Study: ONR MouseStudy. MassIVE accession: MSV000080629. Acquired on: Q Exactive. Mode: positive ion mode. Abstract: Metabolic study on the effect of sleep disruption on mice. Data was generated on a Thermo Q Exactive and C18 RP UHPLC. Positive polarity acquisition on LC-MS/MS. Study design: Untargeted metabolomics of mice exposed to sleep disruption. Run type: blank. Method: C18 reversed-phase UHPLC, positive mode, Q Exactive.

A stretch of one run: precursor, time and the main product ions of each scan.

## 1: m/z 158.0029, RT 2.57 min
55.9349: 345, 56.9653: 25, 70.9582: 19, 72.0811: 22, 72.9374: 55, 73.9452: 21, 78.9972: 60, 88.9685: 66, 90.9478: 80, 90.9766: 27, 97.0076: 380, 98.0599: 10, 98.0964: 22, 105.9347: 26, 106.9919: 475, 107.9501: 62, 108.9584: 10, 112.0757: 24, 113.9636: 10, 114.9715: 19, 115.9638: 20, 123.9454: 10, 125.0025: 999, 125.9610: 87, 126.0061: 17, 128.9507: 380, 135.9453: 182, 146.9614: 238, 153.9559: 150, 158.0033: 22

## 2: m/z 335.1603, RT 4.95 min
80.9479: 68, 202.8421: 29, 203.9464: 30, 272.8290: 30, 335.1613: 999
